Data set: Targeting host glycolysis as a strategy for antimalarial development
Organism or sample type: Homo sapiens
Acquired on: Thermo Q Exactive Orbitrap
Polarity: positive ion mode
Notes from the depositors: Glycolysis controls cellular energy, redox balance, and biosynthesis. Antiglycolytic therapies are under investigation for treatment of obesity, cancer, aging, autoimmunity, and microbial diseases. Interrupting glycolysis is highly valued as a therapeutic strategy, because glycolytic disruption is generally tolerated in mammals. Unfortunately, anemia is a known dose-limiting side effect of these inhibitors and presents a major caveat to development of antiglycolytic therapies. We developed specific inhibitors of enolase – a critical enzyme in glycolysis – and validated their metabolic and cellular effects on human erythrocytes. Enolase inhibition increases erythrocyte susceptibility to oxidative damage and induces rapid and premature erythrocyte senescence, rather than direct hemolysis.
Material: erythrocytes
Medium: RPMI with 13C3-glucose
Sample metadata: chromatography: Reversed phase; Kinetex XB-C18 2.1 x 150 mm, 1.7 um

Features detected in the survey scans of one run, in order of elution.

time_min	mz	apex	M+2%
0.94	142.035	1.0e5	-
0.95	171.099	3.8e5	-
0.95	82.946	3.7e5	-
0.95	213.146	3.1e5	-
0.95	229.141	2.7e5	-
0.95	231.971	2.7e5	-
0.95	180.904	2.1e5	-
0.95	168.445	1.9e5	-
0.95	233.968	1.7e5	-
0.95	215.126	1.7e5	-
0.95	213.110	1.4e5	-
0.95	196.878	1.4e5	-
0.95	93.603	1.3e5	-
0.95	273.168	9.8e4	-
0.95	269.173	9.6e4	-
0.96	94.548	3.3e5	-
0.96	188.023	2.4e5	-
0.96	164.067	1.6e5	-
0.96	74.033	1.2e5	-
0.97	254.816	1.9e5	-
0.97	245.234	1.9e5	-
0.97	77.009	1.7e5	-
0.97	256.813	1.5e5	-
0.97	84.038	1.2e5	-
0.97	240.839	1.0e5	-
0.98	242.000	3.7e5	30
0.98	218.984	2.4e5	-
0.98	80.035	1.8e5	-
0.98	238.842	1.5e5	-
0.98	262.915	1.4e5	-
0.98	294.864	1.1e5	-
0.98	71.532	1.1e5	-
0.98	319.113	1.1e5	-
0.98	174.025	8.1e4	-
0.99	91.543	3.5e5	-
0.99	97.992	3.0e5	-
0.99	81.521	2.4e5	-
0.99	278.890	2.2e5	-
0.99	116.891	2.0e5	-
0.99	318.938	1.7e5	-
0.99	220.931	1.4e5	-
0.99	74.532	1.4e5	-
0.99	201.072	1.4e5	-
0.99	268.961	1.3e5	-
0.99	346.877	1.3e5	-
0.99	91.028	1.3e5	-
0.99	280.887	1.1e5	-
0.99	265.016	1.1e5	-
0.99	414.865	1.1e5	-
0.99	362.851	9.9e4	-
0.99	153.040	9.8e4	-
0.99	109.020	9.5e4	-
0.99	143.049	9.5e4	-
0.99	97.512	9.5e4	-
0.99	159.150	8.9e4	-
1.00	169.046	1.9e5	-
1.00	430.839	1.5e5	-
1.00	112.539	1.4e5	-
1.00	204.221	1.3e5	-
1.00	458.779	1.1e5	-
1.00	223.054	1.0e5	-
1.00	446.813	9.7e4	-
1.00	238.903	9.3e4	-
1.01	340.932	1.8e5	-
1.01	152.947	1.0e5	-
1.01	111.040	9.5e4	-
1.01	498.827	9.1e4	-
1.01	274.942	7.7e4	-
1.02	356.906	3.5e5	-
1.02	372.880	3.0e5	-
1.02	236.905	3.0e5	-
1.02	388.854	2.1e5	-
1.02	123.595	1.6e5	-
1.02	492.881	1.6e5	-
1.02	408.920	1.2e5	-
1.02	148.116	1.1e5	-
1.02	442.865	1.0e5	-
1.02	458.840	9.7e4	-
1.02	374.878	8.8e4	-
1.04	440.868	3.4e5	-
1.04	424.894	3.3e5	-
1.04	456.842	2.8e5	-
1.04	306.890	2.2e5	-
1.04	508.856	2.1e5	-
1.04	524.830	1.9e5	-
1.04	576.843	1.6e5	-
1.04	592.818	1.5e5	-
1.04	660.805	1.3e5	-
1.04	220.935	1.3e5	-
1.04	644.830	1.2e5	-
1.04	218.920	1.1e5	-
1.04	414.216	1.1e5	-
1.04	608.793	1.0e5	-
1.04	229.084	9.4e4	-
1.05	620.756	3.5e5	-
1.05	216.923	3.5e5	-
1.05	604.782	3.4e5	-
1.05	520.821	3.4e5	-
1.05	436.859	3.0e5	-
1.05	368.872	2.7e5	-
1.05	704.717	2.6e5	-
1.05	538.792	2.4e5	-
1.05	386.843	2.3e5	-
1.05	588.808	2.2e5	-
1.05	554.766	2.2e5	-
1.05	656.795	2.0e5	-
1.05	606.780	1.7e5	-
1.05	650.850	1.7e5	-
1.05	313.036	1.7e5	-
1.05	504.847	1.6e5	-
1.05	522.818	1.5e5	-
1.05	674.767	1.4e5	-
1.05	498.902	1.3e5	-
1.05	826.717	1.3e5	-
1.05	742.755	1.3e5	-
1.05	472.817	1.3e5	-
1.05	572.834	1.2e5	-
1.05	590.806	1.2e5	-
1.05	560.869	1.2e5	-
1.05	336.844	1.2e5	-
1.05	370.869	1.1e5	-
1.05	676.779	1.1e5	-
1.05	135.003	1.0e5	-
1.05	252.866	1.0e5	-
1.05	438.857	1.0e5	-
1.05	396.998	9.8e4	-
1.05	540.806	9.4e4	-
1.05	600.836	9.1e4	-
1.05	300.884	7.9e4	-
1.06	362.927	3.8e5	-
1.06	666.824	3.7e5	-
1.06	207.051	3.7e5	-
1.06	834.747	3.5e5	-
1.06	552.769	3.5e5	-
1.06	470.805	3.3e5	-
1.06	329.010	3.3e5	-
1.06	798.708	3.2e5	-
1.06	344.984	3.1e5	-
1.06	850.721	3.0e5	-
1.06	730.721	2.9e5	-
1.06	756.731	2.8e5	-
1.06	430.914	2.8e5	-
1.06	672.769	2.8e5	-
1.06	402.817	2.8e5	-
1.06	582.863	2.7e5	-
1.06	734.812	2.6e5	-
1.06	772.705	2.6e5	-
1.06	568.742	2.4e5	-
1.06	716.745	2.4e5	-
1.06	636.730	2.3e5	-
1.06	740.756	2.2e5	-
1.06	454.831	2.2e5	-
1.06	824.718	2.1e5	-
1.06	622.754	1.9e5	-
1.06	278.870	1.9e5	-
1.06	784.732	1.8e5	-
1.06	774.703	1.8e5	-
1.06	690.741	1.8e5	-
1.06	706.715	1.7e5	-
1.06	840.692	1.7e5	-
1.06	808.744	1.7e5	-
1.06	768.759	1.7e5	-
1.06	758.729	1.6e5	-
1.06	814.683	1.6e5	-
1.06	732.720	1.6e5	-
1.06	788.679	1.5e5	-
1.06	852.720	1.5e5	-
1.06	684.797	1.5e5	-
1.06	802.799	1.4e5	-
1.06	790.677	1.4e5	-
1.06	316.858	1.4e5	-
1.06	138.032	1.4e5	-
1.06	724.782	1.3e5	-
1.06	261.023	1.3e5	-
1.06	856.666	1.3e5	-
1.06	842.691	1.2e5	-
1.06	858.664	1.1e5	-
1.06	748.696	1.1e5	-
1.06	596.746	1.1e5	-
1.06	886.760	1.0e5	-
1.06	868.695	9.6e4	-
1.06	249.146	8.6e4	-
1.06	209.115	7.4e4	-
1.07	416.794	3.6e5	-
1.07	750.785	3.5e5	-
1.07	200.085	3.1e5	-
1.07	512.782	3.0e5	-
1.07	328.885	2.9e5	-
1.07	486.779	2.8e5	-
1.07	688.744	2.8e5	-
1.07	219.083	2.6e5	-
1.07	632.783	2.6e5	-
1.07	648.757	2.4e5	-
1.07	169.095	2.4e5	-
1.07	818.773	2.3e5	-
1.07	580.770	2.3e5	-
1.07	616.809	2.3e5	-
1.07	866.695	2.1e5	-
1.07	200.041	1.9e5	-
1.07	526.757	1.9e5	-
